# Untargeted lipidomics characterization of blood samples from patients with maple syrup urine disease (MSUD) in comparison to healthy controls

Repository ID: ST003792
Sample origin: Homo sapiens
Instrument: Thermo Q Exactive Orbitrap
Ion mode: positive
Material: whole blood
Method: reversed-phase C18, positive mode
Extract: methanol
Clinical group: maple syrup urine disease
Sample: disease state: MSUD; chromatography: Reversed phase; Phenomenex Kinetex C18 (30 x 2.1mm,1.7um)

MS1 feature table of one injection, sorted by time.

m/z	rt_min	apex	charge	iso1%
394.271	1.15	3.6e4	-	-
462.342	1.15	2.1e4	-	-
452.277	1.18	1.2e5	1	23
298.346	1.18	3.0e4	-	-
262.165	1.18	1.3e4	-	-
393.239	1.20	1.5e5	-	-
428.277	1.20	6.5e4	-	-
313.273	1.20	6.2e4	-	-
467.373	1.20	2.2e4	-	-
230.139	1.20	1.7e4	-	-
139.988	1.20	1.7e4	-	-
215.164	1.20	1.4e4	-	-
417.278	1.22	1.3e5	1	26
462.297	1.22	9.0e4	1	29
361.273	1.22	5.5e4	-	-
337.273	1.22	3.8e4	-	-
342.246	1.22	3.7e4	-	-
678.477	1.22	2.3e4	-	-
246.243	1.22	1.6e4	-	-
365.136	1.22	1.6e4	-	-
173.092	1.22	1.5e4	-	-
244.191	1.22	1.4e4	-	-
212.097	1.22	1.4e4	-	-
271.190	1.22	1.2e4	-	-
209.154	1.22	1.2e4	-	-
265.216	1.22	1.1e4	-	-
582.295	1.24	1.0e5	1	41
566.321	1.24	8.5e4	-	-
412.341	1.24	7.8e4	-	-
339.289	1.24	4.9e4	-	-
163.075	1.24	4.0e4	-	-
634.452	1.24	2.9e4	-	-
358.241	1.24	2.4e4	-	-
268.175	1.24	1.9e4	-	-
448.978	1.24	1.5e4	-	-
196.126	1.24	1.4e4	-	-
166.097	1.24	1.3e4	-	-
337.104	1.24	1.3e4	-	-
253.191	1.24	1.3e4	-	-
257.267	1.24	1.0e4	-	-
590.425	1.26	3.1e4	-	-
512.297	1.26	2.9e4	-	-
360.180	1.26	1.5e4	-	-
227.164	1.26	1.3e4	-	-
524.274	1.28	9.3e4	-	-
419.255	1.28	4.8e4	-	-
540.248	1.28	4.1e4	-	-
297.082	1.28	3.2e4	-	-
437.266	1.28	3.1e4	-	-
546.399	1.28	3.0e4	-	-
333.242	1.28	2.7e4	-	-
230.175	1.28	2.2e4	-	-
394.301	1.28	1.8e4	-	-
313.143	1.31	9.9e4	1	23
332.331	1.31	9.6e4	1	25
1165.595	1.31	8.6e4	1	67
443.293	1.31	5.0e4	-	-
492.364	1.31	2.5e4	-	-
275.277	1.31	1.5e4	-	-
209.117	1.31	1.5e4	-	-
260.149	1.31	1.4e4	-	-
310.222	1.31	1.3e4	-	-
267.172	1.33	1.2e5	-	-
570.355	1.33	1.1e5	1	34
386.272	1.33	9.4e4	1	28
438.297	1.33	9.1e4	-	-
508.339	1.33	6.5e4	-	-
269.247	1.33	5.6e4	-	-
644.493	1.33	5.1e4	-	-
368.263	1.33	2.8e4	-	-
253.143	1.33	1.7e4	-	-
228.159	1.33	1.5e4	-	-
165.091	1.33	1.5e4	-	-
363.252	1.33	1.4e4	-	-
396.286	1.33	1.3e4	-	-
253.180	1.33	1.3e4	-	-
600.467	1.35	6.0e4	-	-
271.226	1.35	2.2e4	-	-
478.388	1.35	1.9e4	-	-
152.071	1.35	1.9e4	-	-
125.107	1.35	1.7e4	-	-
192.138	1.35	1.5e4	-	-
167.034	1.35	1.5e4	-	-
271.153	1.35	1.3e4	-	-
1095.627	1.37	1.5e5	1	57
548.317	1.37	1.1e5	2	53
452.277	1.37	8.6e4	-	-
556.440	1.37	7.1e4	-	-
313.273	1.39	1.5e5	1	22
281.295	1.39	1.4e5	-	-
152.047	1.39	1.3e5	-	-
258.279	1.39	9.2e4	-	-
512.415	1.39	7.8e4	-	-
374.272	1.39	5.3e4	-	-
154.044	1.39	4.9e4	-	-
399.357	1.39	3.7e4	-	-
878.639	1.39	3.6e4	1	55
369.124	1.39	3.2e4	-	-
519.402	1.39	2.9e4	-	-
470.350	1.39	2.7e4	-	-
